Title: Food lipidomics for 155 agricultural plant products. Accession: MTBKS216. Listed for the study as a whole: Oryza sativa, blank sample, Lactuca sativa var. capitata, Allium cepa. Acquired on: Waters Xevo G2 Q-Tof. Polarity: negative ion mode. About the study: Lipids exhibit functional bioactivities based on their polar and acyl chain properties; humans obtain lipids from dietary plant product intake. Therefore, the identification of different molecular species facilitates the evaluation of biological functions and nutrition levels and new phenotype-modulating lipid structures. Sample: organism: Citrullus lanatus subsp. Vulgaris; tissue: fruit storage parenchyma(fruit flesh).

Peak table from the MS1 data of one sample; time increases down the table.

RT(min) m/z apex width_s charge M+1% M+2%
1.97 299.8685 2.4e2 2 - - -
1.97 144.8833 2.3e2 3 - - -
1.97 259.8118 1.6e2 2 - - -
1.98 210.9440 2.7e2 2 - - -
1.98 512.0941 1.8e2 2 - - -
1.98 167.8754 1.5e2 6 - - -
1.99 134.8681 1.7e2 3 - - -
1.99 123.0537 2.4e2 4 - - -
2.00 214.8795 3.9e2 4 - - -
2.00 261.8908 3.3e2 3 - - -
2.00 164.8394 2.6e2 2 - - -
2.00 130.0429 1.7e2 2 - - -
2.01 134.0349 1.9e2 5 - - -
2.01 100.9321 2.4e2 2 - - -
2.02 245.8918 1.9e2 2 - - -
2.02 107.0242 2.8e2 7 - - -
2.02 214.8840 2.8e2 1 - - -
2.02 477.2638 4.8e2 4 - - -
2.02 144.8819 2.8e2 3 - - -
2.03 141.8699 4.2e2 6 - - -
2.04 158.9752 1.5e2 4 - - -
2.05 487.2881 2.7e2 2 - - -
2.05 214.8781 4.1e2 1 - - -
2.05 182.9207 1.5e2 3 - - -
2.06 504.2852 3.9e2 3 - - -
2.06 320.7140 2.6e2 3 - - -
2.06 566.3562 1.9e2 2 - - -
2.06 567.3398 1.6e2 2 - - -
2.07 164.8358 2.0e2 2 - - -
2.08 257.8223 5.4e2 4 - - -
2.08 160.8422 5.0e2 15 - - -
2.08 695.4657 1.5e2 2 - - -
2.09 137.0080 1.8e2 3 - - -
2.09 139.0547 1.6e2 2 - - -
2.09 263.8900 3.1e2 2 - - -
2.09 399.9212 2.8e2 3 - - -
2.09 124.0519 1.5e2 2 - - -
2.09 299.2107 1.8e2 2 - - -
2.09 164.8396 1.8e2 2 - - -
2.10 168.8882 3.5e2 4 - - -
2.10 259.8169 3.3e2 3 - - -
2.10 322.7115 3.3e2 2 - - -
2.10 146.9667 3.0e2 2 - - -
2.11 134.8629 2.2e2 2 - - -
2.12 119.0237 1.6e2 4 - - -
2.12 245.8980 2.2e2 2 - - -
2.12 100.9347 2.1e2 4 - - -
2.13 243.8970 2.9e2 4 - - -
2.13 243.9018 3.7e2 4 - - -
2.14 261.8924 3.2e2 9 - - -
2.14 214.8805 2.3e2 2 - - -
2.14 223.8497 1.8e2 2 - - -
2.14 563.3431 4.6e2 3 - - -
2.14 123.0577 1.9e2 3 - - -
2.15 144.8795 3.2e2 3 - - -
2.15 158.9771 2.5e2 2 - - -
2.16 107.0212 3.8e2 3 - - -
2.16 624.3894 2.5e2 3 - - -
2.16 299.8700 2.4e2 3 - - -
2.16 148.0536 1.9e2 2 - - -
2.16 136.0531 1.5e2 5 - - -
2.17 297.8676 2.6e2 3 - - -
2.18 628.3647 3.8e2 7 - - -
2.18 107.0266 1.7e2 4 - - -
2.19 602.3431 3.9e2 2 1 43 -
2.19 178.9754 1.9e2 3 - - -
2.20 601.3503 3.1e2 6 - - -
2.20 137.0343 1.6e2 5 - - -
2.20 678.3704 2.7e2 3 - - -
2.20 148.0500 1.5e2 4 - - -
2.21 610.5452 2.6e2 2 - - -
2.21 1192.7297 2.1e2 3 - - -
2.22 137.0089 3.3e2 4 - - -
2.22 123.0573 1.7e2 3 - - -
2.23 164.8371 1.8e2 2 - - -
2.24 143.8651 4.5e2 2 - - -
2.24 121.0424 2.3e2 5 - - -
2.24 124.0552 1.5e2 3 - - -
2.24 493.2978 4.1e2 2 - - -
2.24 399.9249 1.8e2 2 - - -
2.25 141.8672 4.1e2 1 - - -
2.25 261.8911 3.9e2 4 - - -
2.25 106.0392 2.6e2 1 - - -
2.25 257.8204 5.5e2 4 - - -
2.26 160.8422 5.1e2 3 - - -
2.26 216.8774 1.8e2 4 - - -
2.26 671.4579 1.6e2 4 - - -
2.26 144.8844 3.8e2 2 - - -
2.26 100.9356 3.1e2 1 - - -
2.26 182.8382 2.8e2 2 - - -
2.26 322.7141 2.7e2 3 - - -
2.26 158.9785 1.5e2 2 - - -
2.27 199.8044 5.4e2 5 - - -
2.27 179.8408 1.6e2 4 - - -
2.28 255.8248 4.4e2 3 - - -
2.28 142.8822 2.8e2 2 - - -
2.28 297.8726 2.4e2 2 - - -
2.28 141.8710 1.7e2 2 - - -
2.28 214.8827 2.7e2 3 - - -
2.28 671.4765 1.8e2 2 - - -
2.29 339.9154 3.3e2 2 - - -
2.29 257.8170 5.3e2 3 - - -
2.29 134.0358 2.5e2 2 - - -
2.29 480.1408 2.2e2 1 - - -
2.29 281.2472 2.1e2 1 - - -
2.29 255.8289 4.7e2 3 - - -
2.29 612.3729 2.6e2 2 - - -
2.29 100.9355 2.1e2 1 - - -
2.29 489.3075 1.8e2 3 - - -
2.29 158.9728 1.7e2 3 - - -
2.30 137.0103 2.5e2 1 - - -
2.30 189.8621 3.5e2 2 - - -
2.30 479.2735 2.3e2 2 - - -
2.31 243.8960 4.9e2 3 - - -
2.31 123.0573 2.0e2 2 - - -
2.31 106.0407 1.6e2 2 - - -
2.31 299.2050 1.9e2 3 - - -
2.32 199.8091 2.4e2 2 - - -
2.32 189.8582 3.7e2 6 - - -
2.32 297.8692 3.1e2 3 - - -
2.32 671.4614 2.1e2 4 - - -
2.32 170.8807 2.1e2 1 - - -
2.32 141.8636 2.0e2 3 - - -
2.33 320.7159 3.2e2 2 - - -
2.33 137.0056 2.7e2 1 - - -
2.33 481.2887 2.7e2 2 - - -
2.34 489.3000 1.6e2 3 - - -
2.34 100.9335 3.0e2 4 - - -
2.34 245.8900 2.1e2 3 - - -
2.35 187.8649 4.5e2 2 - - -
2.35 299.8641 3.6e2 2 - - -
2.36 106.0405 2.2e2 1 - - -
2.37 216.8790 1.6e2 1 - - -
2.37 479.2854 4.8e2 3 - - -
2.37 143.8688 2.3e2 1 - - -
2.38 506.3030 4.1e2 6 - - -
2.38 144.8814 3.1e2 4 - - -
2.39 257.8185 5.0e2 5 - - -
2.39 243.8969 3.2e2 3 - - -
2.39 107.0251 2.3e2 5 - - -
2.39 322.7121 2.3e2 2 - - -
2.40 136.0490 2.7e2 3 - - -
2.40 130.0431 1.6e2 8 - - -
2.40 122.0321 1.5e2 4 - - -
2.41 187.8603 3.8e2 4 - - -
2.41 396.1169 2.5e2 4 - - -
2.41 485.2748 2.3e2 3 - - -
2.41 158.9771 2.1e2 4 - - -
2.42 498.0766 3.0e2 4 - - -
2.43 669.4514 1.6e2 4 - - -
2.44 162.8411 4.8e2 5 - - -
2.44 168.8877 3.4e2 7 - - -
2.45 148.0528 1.9e2 1 - - -
2.45 137.0328 1.8e2 1 - - -
2.45 324.7123 2.1e2 3 - - -
2.46 257.8217 4.6e2 3 - - -
2.46 136.0528 2.0e2 3 - - -
2.46 124.0542 1.8e2 7 - - -
2.46 243.8996 4.2e2 2 - - -
2.46 141.8665 3.3e2 2 - - -
2.47 162.8374 4.0e2 2 - - -
2.47 100.9285 2.4e2 1 - - -
2.48 299.2031 1.6e2 2 - - -
2.49 223.8389 3.3e2 2 - - -
2.50 142.8824 2.1e2 2 - - -
2.50 107.0272 1.7e2 2 - - -
2.51 134.0362 1.8e2 5 - - -
2.52 158.9700 3.0e2 2 - - -
2.52 324.7125 2.6e2 3 - - -
2.52 146.9666 2.0e2 3 - - -
2.53 160.8422 4.6e2 4 - - -
2.53 695.4545 2.4e2 3 - - -
2.53 143.8647 2.0e2 2 - - -
2.53 144.8814 2.6e2 9 - - -
2.53 136.0459 2.7e2 3 - - -
2.53 303.9386 1.5e2 1 - - -
2.54 261.8937 3.3e2 2 - - -
2.55 119.0278 2.1e2 3 - - -
2.55 320.7156 5.4e2 3 - - -
2.55 257.8234 4.1e2 2 - - -
2.56 243.8999 5.5e2 5 - - -
2.56 107.0240 2.3e2 2 - - -
2.56 100.9327 3.2e2 2 - - -
2.56 134.8641 1.7e2 2 - - -
2.57 143.8671 2.3e2 1 - - -
2.57 189.8640 3.4e2 1 - - -
2.58 257.8166 4.9e2 2 - - -
2.58 142.8828 1.9e2 2 - - -
2.58 158.9725 1.8e2 1 - - -
2.59 299.8660 4.7e2 3 - - -
2.59 322.7107 4.0e2 3 - - -
2.59 162.8432 3.0e2 3 - - -
2.59 261.8896 2.8e2 4 - - -
2.59 669.4481 2.0e2 2 - - -
2.60 125.8723 2.4e2 2 - - -
2.60 481.1522 1.8e2 1 - - -
2.60 255.8202 5.4e2 4 - - -
2.60 259.8147 2.7e2 2 - - -
2.60 303.9333 2.1e2 1 - - -
2.60 141.8676 2.9e2 2 - - -
2.60 137.0075 2.5e2 9 - - -
2.60 168.8900 2.0e2 3 - - -
2.61 189.8554 3.3e2 2 - - -
2.61 168.9859 2.9e2 2 - - -
2.61 134.0330 2.0e2 3 - - -
2.62 259.8191 2.7e2 2 - - -
2.62 107.0251 2.5e2 3 - - -
2.63 146.9404 1.8e2 1 - - -
2.63 432.6211 1.8e2 2 - - -
2.63 191.8586 1.7e2 3 - - -
2.64 187.8612 4.1e2 2 - - -
2.64 137.0060 2.1e2 5 - - -
2.65 142.8840 3.2e2 2 - - -
2.65 671.4677 1.8e2 2 - - -
2.66 106.0379 3.1e2 2 - - -
2.66 141.8686 2.6e2 2 - - -
2.66 322.7167 5.0e2 4 - - -
2.66 189.8604 2.8e2 4 - - -
2.66 148.0509 2.0e2 2 - - -
2.67 146.9650 2.2e2 4 - - -
2.67 107.0259 2.2e2 5 - - -
2.68 143.8651 2.0e2 7 - - -
2.69 320.7257 3.2e2 3 - - -
2.69 425.1607 3.0e2 4 - - -
2.69 259.8190 2.7e2 4 - - -
2.70 500.0795 3.4e2 3 - - -
2.71 187.8613 5.4e2 2 - - -
2.71 100.9355 3.8e2 3 - - -
2.71 121.0433 2.5e2 6 - - -
2.72 162.8396 5.1e2 6 - - -
2.72 134.0361 3.3e2 3 - - -
2.73 109.0382 5.2e2 5 - - -
2.73 144.8810 3.4e2 7 - - -
2.73 189.8566 2.8e2 5 - - -
2.73 164.8363 1.8e2 4 - - -
2.73 141.8694 3.3e2 4 - - -
2.73 136.0468 2.0e2 4 - - -
2.74 669.4554 2.0e2 2 - - -
2.74 223.8431 2.5e2 6 - - -
2.75 119.0252 1.7e2 2 - - -
2.75 222.8475 2.3e2 2 - - -
2.76 169.8792 2.0e2 2 - - -
2.77 245.8918 2.2e2 2 - - -
2.77 158.9743 2.2e2 3 - - -
2.77 320.7138 3.9e2 3 - - -
2.78 162.8388 3.6e2 5 - - -
2.78 137.0100 2.2e2 2 - - -
2.79 466.3106 4.1e2 2 - - -
2.79 106.0409 3.9e2 3 - - -
2.79 100.9289 2.3e2 2 - - -
2.79 245.8945 1.8e2 4 - - -
2.79 671.4719 1.7e2 2 - - -
2.80 322.7137 3.5e2 4 - - -
2.80 187.8623 3.3e2 3 - - -
2.80 146.8824 1.9e2 1 - - -
2.81 100.9320 4.6e2 1 - - -
2.81 243.8998 4.2e2 4 - - -
2.81 214.8733 1.7e2 2 - - -
2.81 259.8127 3.4e2 2 - - -
2.82 255.8209 5.1e2 4 - - -
2.82 669.4399 2.9e2 2 - - -
2.82 107.0230 2.4e2 3 - - -
2.82 324.7171 2.2e2 2 - - -
2.82 142.8822 1.8e2 4 - - -
2.82 144.9251 1.6e2 2 - - -
2.83 297.8757 1.7e2 1 - - -
2.83 100.9348 3.5e2 1 - - -
2.83 299.8694 3.5e2 3 - - -
2.84 144.8818 3.6e2 3 - - -
2.86 124.0515 2.2e2 2 - - -
2.86 223.8413 2.9e2 1 - - -
2.87 119.0221 3.7e2 2 - - -
2.87 160.8417 3.2e2 4 - - -
2.88 259.8115 4.0e2 3 - - -
2.88 144.8802 3.9e2 3 - - -
2.88 141.8683 2.5e2 2 - - -
2.89 106.0421 3.5e2 1 - - -
2.89 697.4969 1.9e2 1 - - -
2.89 121.0420 2.4e2 1 - - -
2.90 136.0471 2.1e2 2 - - -
2.90 146.9660 2.0e2 3 - - -
2.91 148.0547 2.8e2 2 - - -
2.91 143.8635 2.2e2 2 - - -
2.91 109.0390 5.3e2 3 - - -
2.92 322.7187 3.6e2 2 - - -
2.92 695.4660 2.9e2 2 - - -
2.92 697.4653 1.7e2 2 - - -
2.93 187.8658 3.7e2 1 - - -
2.93 320.7108 3.7e2 2 - - -
2.94 124.0551 1.6e2 3 - - -
2.95 197.9092 2.7e2 1 - - -
2.95 430.6255 1.7e2 3 - - -
2.95 649.4318 3.5e2 3 - - -
2.95 245.8938 2.5e2 5 - - -
2.95 142.8792 1.7e2 3 - - -
2.96 162.8394 4.5e2 6 - - -
2.96 158.9761 2.2e2 3 - - -
2.96 216.8856 1.8e2 3 - - -
2.96 320.7161 3.8e2 7 - - -
2.97 671.4612 2.3e2 4 - - -
2.97 137.0084 2.7e2 2 - - -
2.98 121.0374 1.9e2 4 - - -
2.98 189.8645 1.8e2 4 - - -
2.99 429.1784 2.0e2 4 - - -
3.00 381.1710 3.9e2 4 - - -
3.00 617.4005 3.0e2 4 - - -
3.00 665.4250 2.7e2 3 - - -
3.00 136.0532 2.1e2 4 - - -
3.01 259.8156 3.2e2 6 - - -
3.03 400.1421 2.1e2 4 - - -
3.03 189.8589 2.0e2 4 - - -
3.03 164.8351 2.0e2 5 - - -
3.04 123.0536 2.1e2 5 - - -
3.04 243.9000 4.2e2 8 - - -
3.04 671.4773 2.4e2 3 - - -
3.05 669.4571 2.5e2 3 - - -
3.05 299.2009 2.0e2 5 - - -
3.05 134.0341 1.9e2 3 - - -
3.05 100.9335 5.0e2 6 - - -
3.05 188.8619 3.0e2 2 - - -
3.05 182.8356 1.9e2 3 - - -
3.05 216.8744 1.6e2 2 - - -
3.06 144.8821 4.1e2 2 - - -
3.06 663.4428 3.6e2 2 - - -
3.06 324.7106 2.3e2 2 - - -
3.07 187.8596 2.6e2 4 - - -
3.07 693.4455 1.9e2 1 - - -
3.07 189.8560 1.9e2 2 - - -
3.07 106.0364 1.6e2 3 - - -
3.08 142.8838 4.5e2 2 - - -
3.08 695.4679 2.0e2 3 - - -
3.08 663.4540 5.2e2 1 - - -
3.08 245.8900 3.4e2 2 - - -
3.08 107.0234 1.7e2 2 - - -
3.09 617.4418 4.7e2 3 - - -
3.09 724.4280 3.5e2 2 - - -
3.09 148.0517 2.7e2 2 - - -
3.10 123.0564 2.1e2 5 - - -
3.10 257.8168 5.2e2 2 - - -
3.10 618.4487 2.6e2 2 - - -
3.11 160.8421 3.7e2 10 - - -
3.11 664.4566 2.0e2 2 - - -
3.11 121.0404 2.2e2 5 - - -
3.12 695.4654 2.2e2 2 - - -
3.12 669.4500 2.1e2 3 - - -
3.12 142.8798 3.4e2 2 - - -
3.12 223.8408 2.7e2 2 - - -
3.12 610.3908 2.3e2 1 - - -
3.13 605.4104 1.7e2 2 - - -
3.13 611.3958 5.3e2 2 - - -
3.13 320.7153 3.8e2 4 - - -
3.13 189.8595 2.3e2 5 - - -
3.15 324.7126 3.6e2 1 - - -
3.15 671.4709 2.7e2 4 - - -
3.15 107.0243 2.8e2 3 - - -
3.16 137.0106 2.1e2 4 - - -
3.16 136.0542 1.8e2 1 - - -
3.16 669.4645 1.8e2 3 - - -
3.16 144.8837 3.5e2 2 - - -
3.16 142.8851 2.8e2 2 - - -
3.16 263.8940 2.8e2 4 - - -
3.16 164.8347 1.5e2 2 - - -
3.16 636.4094 3.0e2 2 - - -
3.16 187.8572 2.5e2 2 - - -
3.17 130.0424 1.9e2 4 - - -
3.17 122.0350 1.8e2 1 - - -
3.17 695.4750 1.8e2 3 - - -
3.18 162.8375 3.6e2 1 - - -
3.18 124.0544 1.7e2 2 - - -
3.20 136.0490 1.8e2 3 - - -
3.20 322.7150 2.7e2 2 - - -
3.20 187.8619 1.7e2 4 - - -
3.21 158.9736 4.7e2 4 - - -
3.23 130.0448 3.0e2 1 - - -
3.23 162.8404 2.8e2 5 - - -
3.23 106.0403 1.5e2 7 - - -
3.23 199.8082 4.4e2 2 - - -
3.23 107.0232 2.8e2 2 - - -
3.24 320.7181 2.6e2 1 - - -
3.24 625.4214 2.0e2 2 - - -
3.25 671.4732 3.4e2 2 - - -
3.25 148.0491 1.9e2 3 - - -
3.25 610.3938 5.5e2 1 - - -
3.25 136.0513 2.1e2 2 - - -
3.26 243.9026 3.6e2 3 - - -
3.26 131.0337 1.7e2 2 - - -
3.26 160.8461 3.0e2 1 - - -
3.26 263.8933 1.9e2 2 - - -
3.26 219.8439 5.1e2 2 - - -
3.26 261.8963 1.7e2 3 - - -
3.27 160.8412 2.7e2 3 - - -
3.28 322.7200 2.6e2 1 - - -
3.28 636.4141 2.2e2 2 - - -
3.28 695.4662 2.1e2 2 - - -
3.29 142.8831 2.0e2 2 - - -
3.29 162.8407 2.2e2 1 - - -
3.29 189.8613 3.2e2 3 - - -
3.29 637.4215 2.5e2 2 - - -
3.29 669.4485 2.0e2 2 - - -
3.30 259.8156 4.1e2 1 - - -
